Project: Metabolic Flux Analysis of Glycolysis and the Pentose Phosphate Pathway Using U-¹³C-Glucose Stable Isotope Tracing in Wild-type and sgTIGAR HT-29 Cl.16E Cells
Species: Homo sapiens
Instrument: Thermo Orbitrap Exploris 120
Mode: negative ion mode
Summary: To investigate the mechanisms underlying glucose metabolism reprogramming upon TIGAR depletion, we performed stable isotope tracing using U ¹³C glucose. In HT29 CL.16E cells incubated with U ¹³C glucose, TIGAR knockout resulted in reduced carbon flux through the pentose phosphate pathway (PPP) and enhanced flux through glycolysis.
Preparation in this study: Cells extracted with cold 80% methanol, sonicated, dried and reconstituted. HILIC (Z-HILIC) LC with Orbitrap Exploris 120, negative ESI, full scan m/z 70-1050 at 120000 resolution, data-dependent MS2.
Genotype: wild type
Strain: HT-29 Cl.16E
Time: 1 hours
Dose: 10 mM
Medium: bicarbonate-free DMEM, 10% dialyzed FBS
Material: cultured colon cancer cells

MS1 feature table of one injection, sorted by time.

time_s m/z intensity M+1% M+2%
322 808.118 4.1e5 - -
322 87.009 3.8e5 - -
322 189.004 3.8e5 - -
322 379.136 3.5e5 - -
322 516.071 3.4e5 - -
322 404.559 3.3e5 - -
322 466.061 2.5e5 - -
322 810.125 2.0e5 - -
322 345.029 1.5e6 15 -
322 168.989 7.1e5 - -
322 89.024 6.0e5 - -
322 347.036 4.6e5 - -
322 203.074 3.2e5 - -
322 522.031 2.8e5 - -
322 323.035 2.3e5 - -
322 326.057 2.2e5 - -
322 817.121 2.1e5 - -
322 221.077 2.1e5 - -
322 524.037 1.9e5 - -
322 323.047 1.8e6 15 26
322 218.067 1.0e6 14 -
322 428.058 7.2e5 - -
322 500.048 6.0e5 - -
322 372.963 5.2e5 - -
322 605.059 4.3e5 - -
322 450.039 3.3e5 - -
322 361.003 3.1e5 - -
322 677.050 2.8e5 - -
322 116.027 2.8e5 - -
322 655.070 2.7e5 - -
322 294.993 2.5e5 - -
322 89.037 2.0e5 - -
322 657.075 1.8e5 - -
323 91.050 8.9e5 - -
323 403.556 5.2e5 - -
323 70.030 2.2e5 - -
323 193.026 1.4e6 - -
323 72.009 5.2e5 - -
323 346.987 5.1e5 - -
323 118.014 4.7e5 - -
323 627.041 2.7e5 - -
323 321.985 2.6e5 - -
323 679.009 2.4e5 - -
323 782.060 2.3e5 - -
323 489.043 2.3e5 - -
323 195.033 9.1e5 - -
323 125.965 7.9e5 17 -
323 143.976 7.8e5 - -
323 133.027 6.1e5 - -
323 112.012 5.2e5 - -
323 154.999 4.5e5 - -
323 488.040 4.4e5 - -
323 248.969 3.0e5 - -
323 214.021 3.0e5 - -
323 325.006 2.6e5 - -
323 74.025 2.3e5 - -
323 144.979 1.8e5 - -
324 290.060 1.2e6 - -
324 115.921 8.3e5 - -
324 663.035 6.5e5 - -
324 641.053 5.2e5 28 58
324 665.041 4.7e5 29 25
324 291.063 4.3e5 32 -
324 231.956 3.5e5 - -
324 464.039 3.0e5 - -
324 303.024 3.0e5 - -
324 284.054 2.8e5 - -
324 444.077 2.4e5 - -
324 685.016 2.1e5 - -
324 320.988 2.0e5 - -
324 486.033 1.1e6 19 -
324 508.015 5.7e5 18 -
324 99.926 2.9e5 - -
324 78.959 2.9e5 - -
324 510.022 2.7e5 - -
324 312.042 2.5e5 - -
324 523.989 2.1e5 - -
324 486.021 2.0e5 - -
324 676.990 1.9e5 - -
324 818.055 1.8e5 - -
324 307.115 1.1e6 15 -
324 154.012 6.7e5 - -
324 84.939 2.1e5 - -
324 251.989 1.9e5 - -
324 265.033 2.6e5 - -
324 272.054 2.3e5 - -
325 114.056 2.9e5 - -
325 231.062 2.0e5 - -
325 128.035 1.1e6 - -
325 236.015 8.8e5 9 15
325 280.104 3.4e5 - -
325 217.008 1.7e6 6 14
325 323.029 8.8e5 - -
325 632.204 5.5e5 28 6
325 357.104 3.8e5 15 -
325 644.245 3.1e5 18 -
325 231.023 2.6e5 - -
326 194.906 1.4e6 - -
326 638.224 1.8e5 - -
326 201.026 1.7e6 - -
